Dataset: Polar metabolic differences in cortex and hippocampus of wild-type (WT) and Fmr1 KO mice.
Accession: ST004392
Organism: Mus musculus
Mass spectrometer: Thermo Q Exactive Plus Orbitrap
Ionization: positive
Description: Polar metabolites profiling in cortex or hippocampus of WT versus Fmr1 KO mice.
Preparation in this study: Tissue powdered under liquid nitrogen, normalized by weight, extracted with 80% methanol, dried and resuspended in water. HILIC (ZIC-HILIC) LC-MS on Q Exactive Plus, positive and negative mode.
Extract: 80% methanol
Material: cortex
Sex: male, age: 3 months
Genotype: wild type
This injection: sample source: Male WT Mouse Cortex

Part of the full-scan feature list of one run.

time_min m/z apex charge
6.22 830.098 1.7e5 -
6.22 714.232 1.4e5 -
6.22 94.040 1.2e5 -
6.22 509.160 1.1e5 -
6.22 261.181 9.6e4 -
6.22 280.162 9.6e4 -
6.22 220.118 7.7e4 -
6.22 120.102 7.6e4 -
6.22 204.134 7.2e4 -
6.24 112.055 2.1e5 -
6.24 277.199 1.2e5 -
6.24 245.090 9.6e4 -
6.24 212.105 8.8e4 -
6.24 83.086 6.1e4 -
6.27 194.118 5.1e5 -
6.27 652.386 3.3e5 -
6.27 113.048 3.2e5 -
6.27 205.118 3.2e5 -
6.27 276.196 3.1e5 -
6.27 232.118 1.6e5 -
6.27 778.030 1.1e5 -
6.27 76.022 1.1e5 -
6.27 334.113 9.1e4 -
6.27 215.094 7.2e4 -
6.27 683.859 6.5e4 -
6.27 142.086 6.5e4 -
6.27 116.062 6.4e4 -
6.29 185.165 1.4e5 -
6.29 356.999 9.0e4 -
6.29 830.165 6.6e4 -
6.29 98.072 6.6e4 -
6.31 139.050 3.6e5 -
6.31 778.219 1.9e5 -
6.31 417.376 1.0e5 -
6.31 430.122 8.0e4 -
6.31 240.142 8.0e4 -
6.34 209.019 6.9e5 -
6.34 455.180 2.6e5 -
6.34 829.832 2.0e5 -
6.34 830.033 1.7e5 -
6.34 265.014 1.6e5 -
6.34 778.405 1.3e5 -
6.34 750.144 1.2e5 -
6.34 316.102 1.0e5 -
6.34 286.996 1.0e5 -
6.34 911.424 8.5e4 -
6.34 843.461 7.7e4 -
6.36 170.970 2.9e5 -
6.36 778.157 2.9e5 -
6.36 134.081 2.3e5 -
6.36 778.344 2.0e5 -
6.36 232.094 1.6e5 -
6.36 284.197 1.5e5 -
6.36 625.371 1.3e5 -
6.36 750.093 1.3e5 -
6.36 218.113 1.1e5 -
6.36 230.102 7.7e4 -
6.36 156.102 4.8e4 -
6.39 188.128 5.0e5 1
6.39 778.282 1.9e5 -
6.39 112.048 1.6e5 -
6.39 352.123 1.2e5 -
6.39 120.066 1.0e5 -
6.39 267.155 9.5e4 -
6.39 286.958 8.4e4 -
6.41 191.103 1.8e5 -
6.41 261.144 1.8e5 -
6.41 625.329 1.1e5 -
6.41 714.517 1.1e5 -
6.41 83.050 6.8e4 -
6.41 256.263 5.3e4 -
6.43 111.056 6.0e5 -
6.43 187.108 2.9e5 -
6.43 160.060 2.7e5 -
6.43 188.092 1.3e5 -
6.43 295.129 8.1e4 -
6.43 316.285 6.3e4 -
6.46 74.024 3.8e5 -
6.46 625.288 1.7e5 -
6.46 749.992 1.2e5 -
6.46 750.243 9.0e4 -
6.46 146.027 8.8e4 -
6.46 182.048 8.2e4 -
6.46 245.077 7.2e4 -
6.46 128.107 6.7e4 -
6.48 288.203 6.9e5 1
6.48 194.048 2.3e5 -
6.48 196.097 1.4e5 -
6.48 270.145 9.9e4 -
6.51 267.059 4.6e5 -
6.51 217.155 4.2e5 -
6.51 126.055 3.9e5 -
6.51 168.066 2.1e5 -
6.51 96.045 1.6e5 -
6.51 843.795 9.6e4 -
6.51 209.056 8.6e4 -
6.51 178.035 6.5e4 -
6.53 260.197 5.5e5 1
6.53 253.082 5.0e5 -
6.53 222.097 3.5e5 -
6.53 217.068 2.7e5 -
6.53 682.040 2.6e5 -
6.53 176.128 2.5e5 -
6.53 652.213 2.2e5 -
6.53 480.257 1.0e5 -
6.53 203.103 9.8e4 -
6.53 600.156 8.2e4 -
6.53 97.992 8.1e4 -
6.53 280.150 7.4e4 -
6.56 246.095 4.1e5 -
6.56 260.053 2.4e5 -
6.56 348.069 1.2e5 -
6.56 109.076 1.1e5 -
6.56 133.061 8.6e4 -
6.56 428.261 8.5e4 -
6.56 262.069 8.1e4 -
6.58 749.892 1.4e5 -
6.58 114.128 6.8e4 -
6.60 625.246 4.0e5 -
6.60 786.164 3.4e5 1
6.60 310.176 2.4e5 -
6.60 88.040 1.1e5 -
6.60 95.086 7.0e4 -
6.60 216.123 6.1e4 -
6.60 174.076 5.5e4 -
6.63 257.074 4.0e5 -
6.63 197.053 2.1e5 -
6.63 227.114 2.1e5 -
6.63 808.144 8.8e4 -
6.63 257.124 8.2e4 -
6.63 652.604 6.8e4 -
6.65 158.045 5.5e5 -
6.65 273.048 1.9e5 -
6.65 162.050 1.4e5 -
6.65 652.475 1.3e5 -
6.65 155.082 1.0e5 -
6.65 162.022 6.4e4 -
6.68 175.071 6.9e5 -
6.68 127.050 2.0e5 -
6.68 171.089 6.4e4 -
6.70 217.118 1.5e5 -
6.70 457.112 1.4e5 -
6.70 117.103 6.4e4 -
6.72 240.109 2.2e5 -
6.72 652.647 1.6e5 -
6.72 902.670 1.6e5 -
6.72 865.102 1.5e5 -
6.72 188.054 1.2e5 -
6.72 639.760 1.1e5 -
6.72 153.041 9.0e4 -
6.72 156.077 8.1e4 -
6.75 90.092 4.5e5 -
6.75 215.139 3.9e5 -
6.75 116.057 1.4e5 -
6.75 192.123 7.1e4 -
6.77 681.951 4.2e5 -
6.77 714.279 3.6e5 -
6.77 204.142 7.3e4 -
6.80 749.993 2.7e5 -
6.80 112.112 2.4e5 -
6.80 750.143 1.8e5 -
6.80 437.175 1.0e5 -
6.82 689.278 1.8e5 -
6.82 135.030 1.7e5 -
6.82 153.054 1.4e5 -
6.82 328.063 1.3e5 -
6.84 589.172 4.8e5 1
6.84 681.903 4.5e5 -
6.84 681.860 3.0e5 -
6.84 681.813 2.6e5 -
6.84 242.150 2.2e5 -
6.84 688.893 1.7e5 -
6.84 160.035 1.6e5 -
6.84 80.050 1.5e5 -
6.84 117.077 1.4e5 -
6.84 833.381 1.2e5 -
6.84 113.060 1.2e5 -
6.84 833.325 1.1e5 -
6.87 189.123 5.8e5 -
6.87 652.257 2.6e5 -
6.87 855.530 1.7e5 -
6.87 116.082 1.7e5 -
6.87 139.016 1.6e5 -
6.87 116.111 1.6e5 -
6.87 220.071 1.1e5 -
6.87 147.169 1.1e5 -
6.87 174.149 1.0e5 -
6.89 941.182 3.0e5 -
6.89 116.062 2.3e5 -
6.89 290.160 1.8e5 -
6.89 652.560 1.8e5 -
6.89 242.125 1.5e5 -
6.89 746.385 1.3e5 -
6.89 327.158 1.3e5 -
6.89 517.168 1.1e5 -
6.92 652.474 2.7e5 -
6.92 280.162 1.1e5 -
6.92 273.108 1.0e5 -
6.94 71.069 6.0e5 -
6.94 940.881 3.6e5 -
